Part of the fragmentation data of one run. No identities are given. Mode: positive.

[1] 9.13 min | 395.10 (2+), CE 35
**dominant [50-100%]** 377.22	351.01	348.10
**major [15-50%]** 534.56	377.89	367.20	363.31	350.24	313.13	289.03
**minor [4-15%]** 229.22	226.35

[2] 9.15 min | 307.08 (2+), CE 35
**dominant [50-100%]** 484.05	355.10	298.58	275.63	130.18
**major [15-50%]** 538.15	409.04	269.61	242.54
**minor [4-15%]** 381.05	243.20
**trace [0-4%]** 520.14	485.04	467.24	466.12	363.98	356.12	290.12	288.07	246.57	237.98	235.09	232.99	231.13	179.10	177.05	162.14

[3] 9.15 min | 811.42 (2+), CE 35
**dominant [50-100%]** 736.57	680.06
**major [15-50%]** 1165.47	1164.40	737.54	723.00	680.91	666.10
**minor [4-15%]** 1222.51	1221.49	1166.51	1066.41	1065.41	995.37	994.40	793.96	793.09	788.48	787.83	722.29	667.01	308.23
**trace [0-4%]** 1223.48	1136.52	781.55	780.27	728.58	727.65	714.35	682.01	671.40	611.52	538.25	456.11	439.14	421.21

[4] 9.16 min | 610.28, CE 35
**dominant [50-100%]** 448.20	397.18
**major [15-50%]** 577.20	449.21	398.17	195.20
**minor [4-15%]** 578.25	436.20	368.12	365.21	236.15
**trace [0-4%]** 592.29	591.31	437.34	434.25	413.28	404.17	380.27	369.21	366.23	354.19	348.23	337.23	336.21	333.16	254.17	242.12	224.26	215.20	196.15	192.11	174.21

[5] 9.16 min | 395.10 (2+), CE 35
**dominant [50-100%]** 363.10
**major [15-50%]** 376.87	367.16	359.05	349.98	306.94	263.48
**minor [4-15%]** 361.10	351.11	337.42	308.12	260.93	145.29

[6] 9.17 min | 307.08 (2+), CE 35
**dominant [50-100%]** 484.03	355.04	298.60	130.10
**major [15-50%]** 538.06	275.58	269.66	242.64
**minor [4-15%]** 409.06	381.05
**trace [0-4%]** 484.84	466.03	363.98	356.17	288.04	278.73	260.62	257.02	246.61	237.96	234.83	231.04	179.18	177.21	162.13

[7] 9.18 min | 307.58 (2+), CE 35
**dominant [50-100%]** 355.05	298.68	275.67	130.10
**major [15-50%]** 484.07	269.83	242.71
**minor [4-15%]** 539.04	538.07	485.12	409.03	381.03	356.08	131.24
**trace [0-4%]** 466.01	409.94	382.06	357.06	299.52	280.01	270.74	265.93	265.12	261.85	260.45	257.07	246.62	243.94	235.05	231.00	179.13	177.20	162.09

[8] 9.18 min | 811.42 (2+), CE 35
**dominant [50-100%]** 736.91	736.25	680.08
**major [15-50%]** 1222.44	1165.53	1164.48	788.17	722.73	680.92	666.14
**minor [4-15%]** 1223.52	1221.33	1166.58	1066.43	1065.38	995.43	994.45	793.97	793.24	789.03	737.77	728.12	723.47	671.11	666.87	308.24
**trace [0-4%]** 1359.66	1358.58	1181.62	1137.78	1136.51	727.43	713.75	688.71	533.39	456.23

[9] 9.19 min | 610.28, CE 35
**dominant [50-100%]** 448.16	397.16
**major [15-50%]** 577.23	449.20	398.24	195.09
**minor [4-15%]** 578.31	437.10	436.15	368.13	366.22	365.22	236.19
**trace [0-4%]** 592.19	591.29	560.28	435.44	434.19	413.29	405.33	404.23	381.35	380.31	369.23	348.26	337.23	336.15	237.26	224.13	215.11	196.20	192.14	174.05

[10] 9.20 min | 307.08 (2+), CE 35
**dominant [50-100%]** 484.05	355.10	298.49	275.64	130.08
**major [15-50%]** 538.04	409.12	269.55	242.66
**minor [4-15%]** 381.07	356.17	299.17	231.19
**trace [0-4%]** 520.15	485.09	466.10	270.25	267.14	260.94	238.20	179.17	162.22	131.17

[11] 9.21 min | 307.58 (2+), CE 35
**dominant [50-100%]** 484.11	355.06	298.68	130.13
**major [15-50%]** 538.06	275.62	269.69	242.56
**minor [4-15%]** 485.14	409.10	381.03	356.10	276.30	243.20	131.20
**trace [0-4%]** 539.11	467.17	466.12	410.09	337.12	299.82	290.11	280.09	266.94	264.89	260.55	244.02	238.30	235.13	233.02	231.15	209.17	179.14	177.21	162.14

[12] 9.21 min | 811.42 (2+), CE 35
**dominant [50-100%]** 736.64	680.15
**major [15-50%]** 1165.53	788.32	737.46	722.69	666.13
**minor [4-15%]** 1223.45	1222.54	1221.55	1166.50	1164.48	1066.40	1065.38	994.41	793.89	793.13	728.57	727.66	723.46	681.00	666.83
**trace [0-4%]** 1359.58	1137.24	1067.38	995.40	794.62	789.13	764.62	714.11	671.26	658.05	611.30	538.21	439.43	308.14

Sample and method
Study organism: Spinacia oleracea
MS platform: LTQ-FT (Thermo Fisher Scientific)
This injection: treatment: normal film; cultivar: Wasesaradaakari; organism: Spinacia oleracea; tissue: leaf
